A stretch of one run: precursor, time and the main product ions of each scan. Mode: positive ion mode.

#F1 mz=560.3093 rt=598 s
data:
- [89.060, 27.0]
- [105.034, 11.0]
- [113.060, 3.9]
- [133.086, 9.7]
- [145.065, 3.1]
- [173.060, 100.0]
- [174.063, 11.9]
- [175.076, 14.1]
- [189.091, 12.1]
- [217.086, 34.1]
- [218.089, 4.7]
- [219.102, 4.1]

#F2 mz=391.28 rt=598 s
data:
- [149.023, 100.0]
- [150.027, 9.4]
- [167.034, 10.2]
- [167.055, 5.5]
- [223.063, 13.2]
- [225.042, 11.0]
- [285.009, 13.1]
- [286.010, 19.8]
- [287.007, 17.6]
- [299.061, 12.2]
- [355.070, 5.7]
- [356.070, 28.8]
- [357.067, 26.0]
- [358.068, 7.4]

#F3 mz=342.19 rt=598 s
data:
- [98.985, 100.0]
- [101.024, 6.0]
- [114.092, 3.5]
- [163.075, 3.7]
- [174.992, 63.3]
- [251.000, 16.8]

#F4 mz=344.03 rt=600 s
data:
- [98.985, 100.0]
- [105.034, 9.7]
- [133.086, 15.9]
- [174.992, 48.7]
- [175.075, 47.3]
- [176.079, 7.9]
- [176.989, 10.0]
- [177.112, 3.7]
- [219.102, 3.4]
- [245.047, 3.4]
- [251.000, 8.6]
- [252.997, 4.7]
- [258.884, 3.0]
- [261.005, 5.6]

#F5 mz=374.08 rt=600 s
data:
- [245.982, 10.2]
- [269.977, 10.5]
- [270.975, 12.4]
- [285.009, 58.0]
- [286.009, 100.0]
- [287.007, 90.5]
- [288.006, 23.0]
- [288.849, 18.1]
- [300.062, 9.3]
- [306.860, 13.9]
- [332.837, 8.2]
- [333.846, 16.9]
- [356.070, 23.3]
- [357.067, 24.2]

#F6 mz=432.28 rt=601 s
data:
- [133.086, 100.0]
- [135.081, 12.6]
- [175.075, 82.5]
- [176.078, 15.0]
- [176.094, 8.1]
- [177.113, 25.7]
- [219.102, 20.8]
- [225.112, 11.1]
- [253.107, 15.0]
- [285.010, 12.7]
- [306.859, 15.6]
- [347.898, 11.3]
- [352.821, 11.8]
- [413.076, 6.9]

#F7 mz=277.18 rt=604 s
data:
- [89.940, 5.4]
- [90.948, 5.4]
- [116.948, 8.3]
- [134.958, 6.9]
- [149.023, 100.0]
- [158.974, 13.4]
- [158.994, 32.0]
- [176.985, 20.9]
- [177.005, 66.4]
- [198.908, 6.0]
- [215.911, 7.0]
- [216.919, 18.4]
- [233.922, 7.8]
- [255.881, 7.2]

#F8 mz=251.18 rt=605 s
data:
- [72.938, 14.6]
- [90.948, 19.3]
- [98.985, 13.6]
- [129.055, 14.6]
- [130.979, 44.2]
- [132.958, 22.6]
- [132.995, 18.1]
- [146.002, 19.2]
- [148.990, 52.8]
- [150.969, 19.6]
- [151.005, 16.1]
- [174.034, 19.0]
- [175.005, 57.5]
- [193.016, 100.0]

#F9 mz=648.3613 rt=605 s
data:
- [89.060, 14.2]
- [105.034, 7.7]
- [113.060, 3.1]
- [133.086, 5.3]
- [145.065, 3.7]
- [173.060, 100.0]
- [174.063, 12.5]
- [175.076, 6.9]
- [217.086, 13.6]

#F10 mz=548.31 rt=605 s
data:
- [177.113, 35.5]
- [203.107, 20.1]
- [205.086, 27.0]
- [225.112, 19.1]
- [249.112, 23.8]
- [251.091, 41.6]
- [253.107, 24.0]
- [265.143, 18.9]
- [293.138, 54.4]
- [323.185, 19.2]
- [367.211, 53.2]
- [399.201, 25.9]
- [531.280, 100.0]
- [532.284, 34.0]

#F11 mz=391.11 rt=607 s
data:
- [149.023, 100.0]
- [150.027, 10.1]
- [167.034, 9.6]
- [167.055, 10.5]
- [223.063, 28.3]
- [225.042, 24.0]
- [285.009, 14.7]
- [286.009, 24.9]
- [287.007, 20.8]
- [299.061, 22.8]
- [300.062, 10.7]
- [356.070, 27.8]
- [357.067, 27.5]
- [358.067, 8.8]

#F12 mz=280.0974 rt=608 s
data:
- [90.948, 5.1]
- [118.943, 61.1]
- [136.953, 32.5]
- [149.023, 13.0]
- [160.989, 56.7]
- [161.992, 3.5]
- [177.005, 4.0]
- [179.000, 100.0]
- [180.002, 7.0]

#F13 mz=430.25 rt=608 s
data:
- [119.086, 13.9]
- [133.086, 61.5]
- [135.081, 7.9]
- [175.075, 100.0]
- [176.079, 12.5]
- [177.112, 18.1]
- [219.102, 26.0]
- [225.112, 8.1]
- [253.107, 14.8]
- [285.009, 12.4]
- [306.859, 7.2]
- [347.899, 8.5]
- [352.821, 10.9]
- [355.070, 9.1]

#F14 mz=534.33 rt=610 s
data:
- [91.058, 25.8]
- [149.045, 10.4]
- [167.055, 64.0]
- [225.043, 35.0]
- [239.095, 63.8]
- [240.095, 13.0]
- [278.864, 14.4]
- [299.061, 100.0]
- [304.880, 9.9]
- [316.879, 16.9]
- [318.895, 12.1]
- [332.875, 11.0]
- [344.976, 16.5]
- [359.029, 13.3]

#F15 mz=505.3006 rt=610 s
data:
- [73.048, 41.5]
- [91.058, 59.8]
- [92.044, 12.5]
- [98.985, 6.2]
- [149.044, 9.4]
- [167.055, 77.8]
- [168.055, 8.1]
- [299.061, 38.1]
- [359.026, 12.4]
- [400.985, 27.0]
- [401.986, 12.3]
- [418.996, 100.0]
- [419.996, 26.4]
- [420.991, 21.2]

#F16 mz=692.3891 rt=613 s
data:
- [89.060, 14.4]
- [105.034, 7.0]
- [113.060, 3.1]
- [133.086, 4.8]
- [145.065, 4.2]
- [173.060, 100.0]
- [174.063, 12.2]
- [175.076, 3.9]
- [189.091, 3.6]
- [217.086, 15.9]

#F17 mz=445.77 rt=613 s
data:
- [133.086, 14.1]
- [149.045, 22.0]
- [167.055, 24.4]
- [177.100, 10.2]
- [209.153, 4.7]
- [225.043, 14.4]
- [324.986, 8.3]
- [341.017, 8.3]
- [342.995, 11.4]
- [343.997, 3.8]
- [359.028, 100.0]
- [360.029, 39.3]
- [361.026, 26.0]
- [362.028, 4.2]

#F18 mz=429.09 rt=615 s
data:
- [133.086, 9.4]
- [175.075, 100.0]
- [176.079, 10.0]
- [219.102, 27.8]
- [220.105, 3.1]
- [239.149, 3.1]
- [253.107, 3.9]
- [285.009, 3.5]
- [306.859, 5.2]
- [311.294, 5.4]
- [347.899, 6.9]
- [352.822, 4.7]
- [359.028, 3.4]
- [413.076, 3.4]

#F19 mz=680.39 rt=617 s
data:
- [105.034, 11.1]
- [113.060, 100.0]
- [133.086, 96.6]
- [175.111, 16.8]
- [177.112, 16.9]
- [203.107, 36.7]
- [231.101, 8.3]
- [247.133, 12.1]
- [249.112, 14.8]
- [265.143, 20.6]
- [275.127, 9.8]
- [293.138, 44.9]
- [367.211, 11.1]
- [399.200, 8.4]

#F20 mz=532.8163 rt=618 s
data:
- [91.058, 17.1]
- [98.984, 5.4]
- [149.045, 13.0]
- [167.056, 44.1]
- [221.085, 12.1]
- [225.043, 58.1]
- [226.044, 9.2]
- [227.021, 4.6]
- [239.095, 100.0]
- [240.095, 14.8]
- [285.009, 5.3]
- [299.061, 35.5]
- [300.062, 10.7]

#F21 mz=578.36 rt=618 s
data:
- [91.058, 93.7]
- [98.985, 7.1]
- [149.045, 22.3]
- [167.055, 100.0]
- [168.056, 7.6]
- [239.095, 24.1]
- [285.010, 33.3]
- [299.062, 47.1]
- [300.059, 8.0]
- [344.977, 8.1]
- [355.070, 18.6]
- [359.029, 8.7]
- [418.994, 32.3]
- [490.033, 5.2]

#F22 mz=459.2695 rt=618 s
data:
- [73.047, 10.8]
- [91.058, 56.0]
- [149.045, 16.9]
- [167.055, 100.0]
- [168.056, 10.4]
- [221.084, 11.6]
- [225.043, 88.4]
- [226.043, 15.0]
- [239.095, 90.8]
- [240.095, 18.8]
- [285.009, 11.2]
- [299.061, 64.5]
- [300.062, 16.0]
- [325.211, 10.0]

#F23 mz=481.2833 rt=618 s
data:
- [91.058, 10.2]
- [92.038, 7.5]
- [98.985, 100.0]
- [129.055, 23.4]
- [147.065, 11.2]
- [167.056, 9.1]
- [171.102, 24.0]
- [174.992, 29.9]
- [176.989, 8.9]
- [223.063, 27.6]
- [225.042, 10.1]
- [299.061, 38.8]
- [300.063, 20.1]
- [301.058, 10.2]

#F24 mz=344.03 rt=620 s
data:
- [89.060, 17.9]
- [98.985, 100.0]
- [116.995, 3.2]
- [133.086, 7.2]
- [174.992, 14.4]

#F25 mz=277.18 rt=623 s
data:
- [116.947, 9.7]
- [134.958, 8.0]
- [149.023, 100.0]
- [158.974, 12.3]
- [158.994, 35.3]
- [176.949, 6.4]
- [176.985, 20.0]
- [177.005, 77.3]
- [189.992, 8.0]
- [194.959, 6.1]
- [215.911, 6.9]
- [216.919, 17.4]
- [233.921, 7.1]
- [255.881, 7.5]

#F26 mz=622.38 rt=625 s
data:
- [176.094, 3.7]
- [177.113, 3.2]
- [249.185, 8.8]
- [259.169, 4.5]
- [277.180, 17.9]
- [278.183, 3.3]
- [295.190, 15.0]
- [296.193, 3.1]
- [305.175, 8.9]
- [323.185, 33.7]
- [324.188, 7.1]
- [367.211, 100.0]
- [368.214, 25.4]
- [369.218, 3.3]

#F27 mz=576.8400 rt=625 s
data:
- [175.075, 5.1]
- [176.094, 10.2]
- [177.101, 5.4]
- [177.112, 7.3]
- [219.138, 3.8]
- [235.133, 3.4]
- [249.185, 10.2]
- [259.169, 4.4]
- [277.180, 17.0]
- [295.190, 15.3]
- [305.175, 7.9]
- [323.185, 33.1]
- [367.211, 100.0]
- [368.215, 9.7]

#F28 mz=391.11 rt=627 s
data:
- [149.023, 100.0]
- [150.027, 9.7]
- [167.034, 10.5]
- [223.064, 15.2]
- [225.042, 12.3]
- [285.009, 14.8]
- [286.010, 22.9]
- [287.007, 21.6]
- [299.061, 12.3]
- [300.061, 6.4]
- [355.070, 6.8]
- [356.070, 30.6]
- [357.068, 28.2]
- [358.068, 8.4]

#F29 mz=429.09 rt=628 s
data:
- [133.086, 5.9]
- [175.076, 100.0]
- [176.079, 10.0]
- [219.102, 27.1]
- [220.105, 3.2]
- [311.294, 3.2]
- [347.899, 3.9]

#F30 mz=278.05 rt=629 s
data:
- [118.943, 13.4]
- [136.953, 11.4]
- [149.023, 22.3]
- [158.994, 3.6]
- [160.989, 55.6]
- [176.985, 3.3]
- [177.005, 6.3]
- [179.000, 100.0]

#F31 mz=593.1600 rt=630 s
data:
- [73.048, 41.9]
- [91.058, 100.0]
- [149.045, 4.6]
- [167.055, 21.9]
- [239.095, 24.4]
- [240.095, 4.7]
- [268.978, 6.1]
- [285.009, 62.5]
- [286.010, 15.0]
- [287.008, 6.1]
- [299.062, 25.4]
- [300.061, 5.2]
- [355.069, 7.5]
- [418.995, 6.6]

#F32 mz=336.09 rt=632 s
data:
- [148.990, 11.0]
- [165.992, 13.3]
- [171.982, 12.6]
- [176.948, 12.6]
- [189.992, 17.8]
- [222.899, 14.5]
- [226.894, 14.2]
- [235.882, 10.9]
- [236.878, 76.5]
- [240.909, 22.3]
- [253.884, 19.2]
- [254.888, 100.0]
- [281.912, 11.3]
- [295.927, 41.8]

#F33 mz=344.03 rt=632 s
data:
- [98.985, 100.0]
- [133.086, 14.3]
- [174.992, 48.6]
- [176.989, 10.3]
- [177.112, 3.3]
- [245.047, 3.3]
- [251.000, 9.3]
- [252.997, 5.1]

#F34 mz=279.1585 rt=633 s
data:
- [90.948, 4.8]
- [116.948, 3.0]
- [118.943, 58.8]
- [136.953, 30.9]
- [149.023, 10.4]
- [160.989, 60.7]
- [161.992, 3.3]
- [177.005, 4.7]
- [179.000, 100.0]
- [180.002, 6.5]

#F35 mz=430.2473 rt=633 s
data:
- [89.060, 14.0]
- [105.034, 29.8]
- [133.086, 6.4]
- [175.075, 100.0]
- [176.079, 13.0]
- [219.101, 23.0]
- [220.105, 3.1]

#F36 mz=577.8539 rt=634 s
data:
- [91.058, 100.0]
- [98.985, 17.4]
- [149.045, 13.8]
- [167.055, 91.0]
- [239.094, 33.9]
- [268.978, 4.1]
- [285.009, 37.8]
- [286.009, 7.9]
- [299.061, 38.3]
- [355.069, 20.2]
- [356.070, 4.9]
- [359.028, 12.6]
- [418.994, 25.4]
- [419.996, 4.7]

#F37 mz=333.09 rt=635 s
data:
- [98.985, 100.0]
- [174.992, 5.0]
- [175.006, 3.3]
- [176.989, 10.2]
- [203.000, 5.6]
- [218.995, 19.3]
- [237.005, 3.9]
- [246.990, 18.1]
- [247.993, 3.0]
- [261.042, 7.9]

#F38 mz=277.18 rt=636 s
data:
- [116.948, 7.7]
- [134.958, 6.3]
- [149.023, 100.0]
- [158.974, 8.5]
- [158.994, 27.3]
- [176.948, 4.6]
- [176.985, 14.9]
- [177.005, 61.1]
- [189.992, 6.0]
- [198.909, 4.6]
- [215.912, 5.5]
- [216.919, 15.1]
- [233.922, 5.7]
- [255.881, 4.7]

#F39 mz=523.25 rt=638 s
data:
- [158.065, 6.0]
- [167.056, 8.3]
- [173.060, 6.4]
- [177.113, 12.4]
- [299.062, 19.0]
- [300.062, 12.8]
- [301.059, 27.5]
- [302.060, 6.2]
- [346.974, 8.4]
- [379.174, 7.8]
- [418.994, 8.0]
- [504.288, 4.8]
- [521.234, 6.3]
- [523.252, 100.0]

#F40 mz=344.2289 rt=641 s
data:
- [89.060, 13.1]
- [98.985, 100.0]
- [133.086, 4.8]
- [174.992, 14.4]
- [240.232, 3.2]

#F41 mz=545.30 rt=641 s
data:
- [158.065, 5.0]
- [165.073, 4.7]
- [173.060, 10.8]
- [175.075, 100.0]
- [176.079, 10.2]
- [177.113, 16.4]
- [219.102, 45.9]
- [220.104, 8.2]
- [239.127, 6.6]
- [379.176, 6.2]
- [395.205, 5.4]
- [437.237, 6.3]
- [481.262, 7.3]
- [525.286, 5.1]

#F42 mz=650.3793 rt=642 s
data:
- [105.034, 37.1]
- [113.060, 45.9]
- [133.086, 44.7]
- [175.075, 100.0]
- [176.079, 15.9]
- [177.113, 6.9]
- [179.106, 5.0]
- [197.117, 8.6]
- [203.107, 5.6]
- [219.102, 35.4]
- [219.135, 4.7]
- [220.105, 7.1]
- [239.127, 4.9]
- [241.143, 8.2]

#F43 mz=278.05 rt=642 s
data:
- [118.943, 12.5]
- [136.953, 10.7]
- [149.023, 19.7]
- [158.994, 3.4]
- [160.989, 53.7]
- [177.005, 6.2]
- [179.000, 100.0]

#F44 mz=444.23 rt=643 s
data:
- [149.045, 12.8]
- [167.055, 23.2]
- [175.075, 8.9]
- [225.043, 10.3]
- [324.986, 6.4]
- [341.016, 6.4]
- [342.997, 10.9]
- [359.028, 100.0]
- [360.028, 31.8]

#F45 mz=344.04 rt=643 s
data:
- [98.985, 100.0]
- [133.086, 9.5]
- [174.992, 49.4]
- [176.989, 10.3]
- [240.232, 3.9]
- [251.000, 9.2]
- [252.997, 5.3]

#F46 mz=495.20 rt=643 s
data:
- [167.070, 5.9]
- [173.060, 3.2]
- [177.113, 6.0]
- [181.086, 2.0]
- [184.073, 1.8]
- [197.117, 1.9]
- [239.127, 2.3]
- [241.143, 2.1]
- [277.179, 1.8]
- [379.173, 4.7]
- [414.779, 4.8]
- [432.792, 2.7]
- [451.805, 1.8]
- [495.199, 100.0]

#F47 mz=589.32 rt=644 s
data:
- [167.070, 4.5]
- [173.060, 10.7]
- [175.075, 100.0]
- [176.079, 13.4]
- [177.113, 19.3]
- [219.102, 55.9]
- [219.137, 4.7]
- [220.104, 8.2]
- [239.127, 8.8]
- [241.142, 5.4]
- [271.096, 4.5]
- [281.174, 4.5]
- [379.174, 12.4]
- [395.208, 4.8]

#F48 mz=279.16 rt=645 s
data:
- [90.948, 9.8]
- [146.974, 10.2]
- [148.990, 17.3]
- [149.023, 67.6]
- [159.982, 12.8]
- [161.997, 74.9]
- [163.976, 30.1]
- [165.992, 17.1]
- [175.977, 11.3]
- [187.005, 10.5]
- [204.007, 25.0]
- [205.016, 100.0]
- [206.023, 19.0]
- [222.018, 9.8]

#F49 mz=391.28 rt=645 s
data:
- [149.023, 100.0]
- [150.027, 9.5]
- [167.034, 9.0]
- [167.055, 5.9]
- [223.063, 15.8]
- [225.042, 11.9]
- [285.009, 14.5]
- [286.010, 27.0]
- [287.007, 22.2]
- [299.062, 13.9]
- [300.062, 7.4]
- [356.070, 30.5]
- [357.068, 27.1]
- [358.068, 9.4]

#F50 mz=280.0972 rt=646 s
data:
- [57.071, 5.7]
- [72.938, 3.0]
- [90.948, 5.5]
- [118.943, 55.8]
- [136.953, 32.3]
- [149.023, 31.0]
- [150.027, 3.3]
- [160.990, 57.8]
- [161.992, 4.2]
- [177.005, 3.9]
- [179.000, 100.0]
- [180.003, 7.2]
- [208.883, 5.4]
- [226.893, 5.7]

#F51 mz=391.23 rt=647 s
data:
- [149.023, 100.0]
- [218.995, 15.4]
- [223.063, 15.4]
- [245.982, 50.1]
- [260.033, 16.9]
- [261.041, 15.5]
- [263.992, 29.0]
- [285.009, 27.2]
- [286.010, 48.5]
- [287.007, 44.6]
- [299.061, 15.7]
- [356.070, 51.5]
- [357.068, 53.4]
- [358.068, 18.8]

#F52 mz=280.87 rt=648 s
data:
- [118.943, 17.4]
- [136.953, 11.4]
- [149.023, 17.8]
- [160.989, 46.7]
- [161.992, 3.3]
- [179.000, 100.0]
- [180.002, 7.5]
- [226.893, 4.7]

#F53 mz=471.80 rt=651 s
data:
- [133.086, 11.4]
- [173.060, 3.4]
- [175.075, 100.0]
- [177.112, 4.4]
- [219.102, 27.6]
- [336.803, 4.8]
- [381.800, 3.1]
- [426.798, 4.0]
- [457.243, 10.8]
- [469.278, 3.8]

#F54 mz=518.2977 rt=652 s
data:
- [89.060, 9.9]
- [105.034, 31.4]
- [133.086, 4.1]
- [175.075, 100.0]
- [176.079, 12.7]
- [219.101, 23.1]
- [220.105, 3.6]
- [299.061, 3.2]

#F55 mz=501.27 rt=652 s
data:
- [175.075, 100.0]
- [176.079, 13.5]
- [219.101, 39.4]
- [220.105, 6.0]

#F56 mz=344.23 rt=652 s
data:
- [98.985, 100.0]
- [133.086, 6.5]
- [174.992, 48.5]
- [176.989, 10.2]
- [251.000, 9.1]
- [252.997, 5.0]

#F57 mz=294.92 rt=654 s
data:
- [90.948, 20.7]
- [130.979, 38.9]
- [132.958, 16.4]
- [132.995, 18.0]
- [146.002, 16.3]
- [148.990, 47.4]
- [150.969, 23.4]
- [151.005, 15.7]
- [174.034, 11.3]
- [175.005, 77.7]
- [193.016, 100.0]
- [226.894, 10.9]
- [253.880, 31.6]
- [254.888, 14.0]

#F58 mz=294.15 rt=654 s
data:
- [90.948, 19.2]
- [130.979, 33.9]
- [132.958, 16.8]
- [132.995, 13.0]
- [146.002, 17.4]
- [148.990, 38.2]
- [150.969, 23.9]
- [175.005, 86.1]
- [193.016, 100.0]
- [226.893, 14.0]
- [236.878, 13.1]
- [252.883, 15.5]
- [253.880, 45.8]
- [254.888, 18.1]

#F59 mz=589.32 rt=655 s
data:
- [173.060, 3.6]
- [175.075, 100.0]
- [176.079, 13.7]
- [177.112, 8.9]
- [219.102, 54.2]
- [219.137, 3.3]
- [220.105, 9.4]
- [239.127, 4.9]
- [241.142, 3.7]
- [379.175, 5.2]
- [442.740, 3.5]

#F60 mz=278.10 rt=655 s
data:
- [118.943, 15.7]
- [136.953, 7.8]
- [149.023, 17.9]
- [158.994, 3.2]
- [160.989, 51.1]
- [177.005, 6.3]
- [179.000, 100.0]
- [197.011, 3.1]

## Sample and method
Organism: Theonella swinhoei
Mass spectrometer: Q Exactive
Preparation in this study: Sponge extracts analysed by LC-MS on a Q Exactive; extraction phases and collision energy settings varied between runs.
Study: Theonella swinhoei (white chemotype)
Repository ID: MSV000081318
